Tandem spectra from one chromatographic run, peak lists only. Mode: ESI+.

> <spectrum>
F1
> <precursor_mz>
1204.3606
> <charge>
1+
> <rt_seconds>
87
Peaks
115.0390 <346>
133.0495 <374>
143.0338 <117>
145.0494 <146>
171.0288 <617>
187.0601 <140>
189.0394 <980>
211.0602 <142>
229.0706 <259>
230.0651 <52>
247.0812 <890>
265.0917 <999>
275.0758 <157>
285.0607 <128>
303.0709 <699>
321.0817 <594>
417.1025 <320>
435.1136 <309>

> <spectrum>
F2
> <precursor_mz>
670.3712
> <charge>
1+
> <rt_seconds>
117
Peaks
607.3032 <22>
625.3135 <999>
626.3168 <174>
654.2667 <126>

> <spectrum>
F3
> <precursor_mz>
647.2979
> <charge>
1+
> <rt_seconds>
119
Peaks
168.1019 <10>
201.1233 <15>
267.1342 <10>
285.1447 <8>
319.2346 <7>
647.2963 <999>

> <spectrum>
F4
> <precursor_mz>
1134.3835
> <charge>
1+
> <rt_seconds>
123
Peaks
110.0600 <50>
123.0438 <32>
146.0811 <202>
224.0919 <47>
250.1073 <35>
268.1180 <55>
286.1284 <764>
287.1323 <39>
322.0681 <22>
366.0947 <58>
384.1053 <999>
385.1092 <51>

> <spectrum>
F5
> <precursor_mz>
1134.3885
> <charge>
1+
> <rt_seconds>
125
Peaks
110.0602 <36>
128.0708 <23>
146.0812 <213>
224.0917 <60>
268.1177 <55>
286.1284 <740>
287.1324 <22>
322.0688 <25>
348.0843 <31>
354.2274 <23>
366.0947 <68>
384.1054 <999>
385.1073 <27>
474.6688 <22>
557.6751 <24>
676.2513 <20>
843.0967 <25>

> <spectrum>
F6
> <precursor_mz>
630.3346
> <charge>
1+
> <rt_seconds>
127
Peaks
102.0914 <54>
119.1178 <31>
165.1021 <31>
183.1129 <41>
201.1233 <511>
219.1340 <253>
220.0972 <37>
250.1074 <299>
266.1022 <63>
268.1178 <41>
294.0971 <351>
312.1077 <999>
313.1099 <86>
319.2339 <641>
320.2372 <51>
430.2186 <99>
512.2238 <94>
630.3344 <564>

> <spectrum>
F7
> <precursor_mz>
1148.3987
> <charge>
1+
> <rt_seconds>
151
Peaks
110.0600 <45>
123.0440 <22>
128.0706 <24>
146.0811 <210>
224.0918 <48>
250.1073 <27>
268.1178 <68>
286.1285 <781>
287.1321 <37>
322.0690 <29>
348.0846 <43>
366.0949 <70>
384.1054 <999>
385.1093 <47>

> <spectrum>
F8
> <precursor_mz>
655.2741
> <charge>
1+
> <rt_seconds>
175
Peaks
237.0322 <265>
239.0475 <334>
255.0423 <305>
257.0585 <473>
293.0577 <271>
295.0737 <517>
309.0537 <299>
311.0687 <280>
327.0638 <240>
338.0790 <386>
338.1160 <276>
356.0898 <272>
378.1476 <285>
404.1257 <274>
419.1374 <438>
426.1689 <265>
437.1478 <341>
655.2701 <999>

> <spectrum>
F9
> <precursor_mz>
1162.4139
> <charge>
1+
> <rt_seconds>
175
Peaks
110.0601 <49>
123.0440 <31>
146.0812 <209>
224.0918 <47>
250.1074 <34>
268.1180 <64>
286.1285 <785>
287.1319 <40>
322.0685 <23>
348.0841 <42>
366.0951 <53>
384.1055 <999>
385.1088 <55>

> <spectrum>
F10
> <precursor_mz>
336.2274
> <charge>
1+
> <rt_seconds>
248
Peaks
123.0804 <25>
145.1013 <31>
172.0757 <87>
173.0959 <27>
183.1169 <31>
186.0913 <592>
187.0947 <39>
187.1119 <29>
203.1179 <32>
211.1116 <31>
214.1226 <62>
228.1384 <999>
229.1418 <78>
256.1331 <299>
257.1367 <25>
273.1597 <318>
274.1632 <28>
295.1153 <24>

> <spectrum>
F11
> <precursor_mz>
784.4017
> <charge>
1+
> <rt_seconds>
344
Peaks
385.1168 <34>
454.2108 <48>
455.2194 <33>
472.2244 <36>
537.2855 <143>
554.3126 <464>
555.3170 <68>
608.3231 <186>
609.3268 <35>
636.3179 <999>
637.3205 <217>
654.3292 <154>
655.3308 <46>
722.4059 <49>
738.3983 <97>
740.4136 <42>
766.3910 <44>
784.4025 <946>

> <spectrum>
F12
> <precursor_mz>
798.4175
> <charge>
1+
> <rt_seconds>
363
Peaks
469.2361 <40>
484.1249 <29>
486.2390 <42>
551.3024 <118>
568.3282 <442>
569.3323 <82>
622.3389 <192>
623.3423 <41>
650.3338 <999>
651.3363 <206>
668.3442 <172>
669.3484 <30>
734.4014 <46>
736.4181 <44>
752.4110 <85>
754.4305 <49>
780.4077 <31>
798.4183 <945>

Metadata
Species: Streptomyces sp.
Mass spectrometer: Q Exactive
Material: culture extract
Medium: ISP-2 agar
Extract: methanol
Time: 14 days
Method: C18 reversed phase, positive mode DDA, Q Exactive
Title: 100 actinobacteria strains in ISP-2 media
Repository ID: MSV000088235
